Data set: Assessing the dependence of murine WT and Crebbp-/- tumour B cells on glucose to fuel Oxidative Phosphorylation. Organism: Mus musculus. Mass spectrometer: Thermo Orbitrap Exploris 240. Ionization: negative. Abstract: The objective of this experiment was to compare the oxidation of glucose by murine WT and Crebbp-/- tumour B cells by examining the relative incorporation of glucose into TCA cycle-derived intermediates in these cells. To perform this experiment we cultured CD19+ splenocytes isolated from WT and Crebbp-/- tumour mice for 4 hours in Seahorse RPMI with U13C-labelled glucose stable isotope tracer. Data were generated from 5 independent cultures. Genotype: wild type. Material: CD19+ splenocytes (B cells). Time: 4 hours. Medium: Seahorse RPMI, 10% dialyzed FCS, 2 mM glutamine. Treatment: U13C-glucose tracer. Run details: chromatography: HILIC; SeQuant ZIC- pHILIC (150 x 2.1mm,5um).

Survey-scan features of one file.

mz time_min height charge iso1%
434.852 9.96 6.3e4 - -
723.925 9.96 3.2e4 - -
608.982 9.96 3.1e4 - -
511.005 9.98 1.9e5 - -
238.910 9.98 1.6e5 - -
428.016 9.98 1.4e5 - -
168.981 9.98 6.5e4 - -
532.975 9.98 3.6e4 - -
461.160 9.98 3.6e4 - -
527.958 10.01 1.1e5 - -
625.933 10.01 4.4e4 - -
254.904 10.04 4.1e5 - -
314.896 10.04 7.8e4 - -
196.923 10.04 6.1e4 - -
314.871 10.04 4.9e4 - -
527.970 10.04 4.0e4 - -
387.035 10.06 5.1e5 1 10
271.057 10.06 1.5e5 - -
96.972 10.06 5.1e4 - -
195.906 10.07 5.1e5 - -
289.068 10.07 4.8e5 1 10
197.895 10.07 4.0e5 - -
352.850 10.07 2.3e5 - -
178.884 10.07 2.0e5 - -
275.872 10.07 1.8e5 - -
192.911 10.07 1.7e5 - -
354.838 10.07 1.3e5 - -
430.828 10.07 3.7e4 - -
387.044 10.09 2.1e5 - -
314.896 10.09 9.2e4 - -
236.893 10.09 8.1e4 - -
96.962 10.09 3.6e4 - -
310.871 10.09 3.2e4 - -
334.870 10.09 3.2e4 - -
272.914 10.10 1.9e5 - -
332.881 10.10 6.7e4 - -
402.011 10.10 4.5e4 - -
288.987 10.10 4.2e4 - -
200.943 10.10 4.1e4 - -
447.011 10.10 3.9e4 - -
292.914 10.10 3.1e4 - -
350.892 10.12 8.7e4 - -
255.903 10.12 3.0e4 - -
278.921 10.12 3.0e4 - -
236.023 10.13 1.1e5 - -
96.961 10.13 6.9e4 - -
195.906 10.15 4.7e5 - -
116.929 10.15 4.5e5 - -
197.895 10.15 3.6e5 - -
350.860 10.15 2.3e5 - -
352.850 10.15 2.2e5 - -
273.883 10.15 1.7e5 - -
275.872 10.15 1.5e5 - -
178.884 10.15 1.4e5 - -
198.893 10.15 8.5e4 - -
428.838 10.15 6.7e4 - -
276.895 10.17 8.5e4 - -
301.023 10.17 3.3e4 - -
567.950 10.17 3.1e4 - -
186.965 10.18 5.0e4 - -
254.920 10.18 3.0e4 - -
214.135 10.20 3.1e4 - -
611.145 10.21 1.4e5 1 26
305.069 10.21 4.7e4 - -
288.950 10.21 3.2e4 - -
88.988 10.23 3.3e5 - -
228.921 10.23 8.2e4 - -
180.981 10.23 5.2e4 - -
330.902 10.24 1.9e5 1 18
209.030 10.24 1.9e5 - -
200.986 10.24 1.2e5 - -
348.912 10.24 8.2e4 - -
235.913 10.24 3.5e4 - -
138.971 10.26 2.0e5 - -
312.891 10.26 2.0e5 - -
118.952 10.26 1.7e5 - -
220.900 10.26 4.0e4 - -
294.880 10.26 3.3e4 - -
236.910 10.26 3.1e4 - -
396.854 10.28 4.5e4 - -
244.952 10.28 3.6e4 - -
166.975 10.29 6.0e4 - -
169.985 10.29 3.6e4 - -
264.942 10.31 5.2e4 - -
116.929 10.32 3.4e5 - -
247.057 10.32 4.7e4 - -
165.058 10.34 9.1e4 - -
349.902 10.34 6.7e4 - -
428.006 10.34 4.8e4 - -
97.960 10.34 4.2e4 - -
96.962 10.34 4.1e4 - -
456.834 10.34 3.1e4 - -
678.235 10.34 3.1e4 - -
158.935 10.34 3.0e4 - -
195.906 10.35 4.6e5 - -
196.885 10.35 3.0e5 - -
216.919 10.35 2.4e5 - -
192.911 10.35 1.5e5 - -
350.860 10.35 1.4e5 - -
273.883 10.35 1.3e5 - -
